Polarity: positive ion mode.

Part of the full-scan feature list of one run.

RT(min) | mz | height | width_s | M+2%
14.25 | 1443.764 | 3.6e2 | 5 | -
14.25 | 271.181 | 2.9e2 | 8 | -
14.25 | 1094.559 | 2.4e2 | 6 | -
14.25 | 1193.625 | 1.7e2 | 8 | 30
14.26 | 337.257 | 1.4e2 | 11 | -
14.26 | 741.875 | 1.1e2 | 8 | -
14.26 | 738.865 | 8.9e1 | 8 | -
14.27 | 385.172 | 2.2e2 | 11 | -
14.27 | 813.328 | 2.0e2 | 9 | -
14.27 | 384.675 | 1.8e2 | 11 | -
14.27 | 353.252 | 1.3e2 | 9 | -
14.27 | 1249.537 | 1.1e2 | 7 | -
14.27 | 815.338 | 9.3e1 | 4 | -
14.27 | 625.784 | 9.6e1 | 10 | -
14.28 | 767.328 | 1.2e2 | 5 | 57
14.28 | 634.369 | 8.3e1 | 4 | -
14.29 | 618.376 | 9.2e1 | 3 | -
14.30 | 599.364 | 2.2e2 | 7 | -
14.30 | 633.368 | 2.2e2 | 7 | -
14.30 | 355.268 | 1.2e2 | 8 | -
14.31 | 600.374 | 4.5e2 | 5 | 17
14.31 | 433.217 | 1.4e2 | 8 | -
14.31 | 615.361 | 1.2e2 | 6 | -
14.32 | 617.370 | 2.2e2 | 8 | -
14.32 | 263.228 | 1.7e2 | 8 | -
14.33 | 616.361 | 1.4e2 | 6 | -
14.35 | 313.256 | 8.9e1 | 6 | -
14.54 | 763.399 | 9.9e1 | 8 | -
14.60 | 313.257 | 1.5e2 | 4 | -
14.60 | 270.086 | 1.3e2 | 22 | -
14.62 | 506.223 | 1.1e2 | 29 | -
14.64 | 256.255 | 2.7e2 | 7 | -
14.65 | 541.153 | 1.2e2 | 18 | -
14.66 | 637.258 | 8.0e2 | 4 | 10
14.66 | 447.223 | 7.0e2 | 47 | -
14.66 | 659.236 | 2.0e2 | 4 | -
14.66 | 737.320 | 9.6e1 | 4 | -
14.67 | 682.312 | 1.0e2 | 3 | -
14.67 | 965.452 | 8.6e1 | 10 | -
14.68 | 311.245 | 2.4e2 | 30 | -
14.68 | 529.350 | 1.2e2 | 5 | -
14.69 | 731.377 | 3.1e2 | 6 | -
14.69 | 448.229 | 2.0e2 | 44 | -
14.69 | 529.356 | 1.3e2 | 6 | -
14.69 | 726.421 | 9.0e1 | 8 | -
14.70 | 465.231 | 7.2e2 | 46 | -
14.71 | 539.156 | 2.2e2 | 41 | 60
14.72 | 466.237 | 2.0e2 | 42 | -
14.74 | 505.221 | 3.8e2 | 43 | -
14.76 | 139.991 | 8.1e1 | 8 | -
14.77 | 311.246 | 1.8e2 | 10 | -
14.77 | 313.260 | 1.7e2 | 27 | -
14.77 | 743.375 | 8.7e1 | 3 | -
14.82 | 873.449 | 2.4e2 | 7 | -
14.82 | 509.395 | 8.3e1 | 5 | -
14.87 | 184.983 | 8.7e1 | 4 | -
14.87 | 282.267 | 2.6e2 | 6 | -
14.88 | 143.962 | 8.3e1 | 16 | -
14.98 | 376.300 | 1.6e2 | 7 | -
15.00 | 337.151 | 3.6e2 | 5 | 45
15.00 | 829.438 | 1.1e2 | 5 | -
15.00 | 263.228 | 1.1e2 | 4 | -
15.00 | 541.165 | 1.0e2 | 17 | -
15.00 | 338.161 | 8.1e1 | 4 | -
15.02 | 735.407 | 7.7e2 | 8 | -
15.02 | 737.415 | 1.0e2 | 8 | -
15.04 | 713.429 | 1.1e2 | 6 | -
15.08 | 736.410 | 3.3e2 | 9 | -
15.09 | 533.385 | 1.5e2 | 7 | -
15.09 | 730.456 | 9.7e1 | 8 | -
15.09 | 551.401 | 8.4e1 | 7 | -
15.09 | 975.479 | 8.4e1 | 11 | -
15.10 | 308.282 | 1.1e2 | 4 | -
15.10 | 112.521 | 9.8e1 | 45 | -
15.11 | 184.984 | 1.3e2 | 51 | -
15.11 | 975.469 | 8.1e1 | 5 | -
15.13 | 313.261 | 2.0e2 | 33 | -
15.14 | 111.019 | 8.0e2 | 59 | -
15.14 | 111.524 | 1.6e2 | 43 | -
15.14 | 113.019 | 9.4e1 | 42 | -
15.15 | 112.018 | 4.5e2 | 53 | -
15.15 | 143.962 | 1.3e2 | 36 | -
15.20 | 100.513 | 2.3e2 | 47 | -
15.22 | 139.990 | 2.2e2 | 52 | -
15.22 | 591.222 | 1.0e2 | 3 | -
15.24 | 829.437 | 1.7e2 | 10 | -
15.26 | 589.199 | 1.0e2 | 6 | -
15.26 | 507.236 | 1.9e2 | 47 | -
15.27 | 141.986 | 1.0e2 | 6 | -
15.31 | 593.231 | 1.1e3 | 4 | 11
15.37 | 313.260 | 8.7e1 | 14 | -
15.41 | 334.297 | 1.1e2 | 4 | -
15.45 | 775.400 | 1.5e2 | 4 | -
15.52 | 441.291 | 1.7e2 | 5 | -
15.53 | 423.285 | 8.8e1 | 5 | -
15.57 | 593.233 | 1.2e2 | 3 | -
15.59 | 617.379 | 1.4e2 | 6 | -
15.60 | 600.379 | 1.6e2 | 5 | -
15.60 | 599.372 | 1.3e2 | 6 | -
15.60 | 538.496 | 8.5e1 | 51 | -
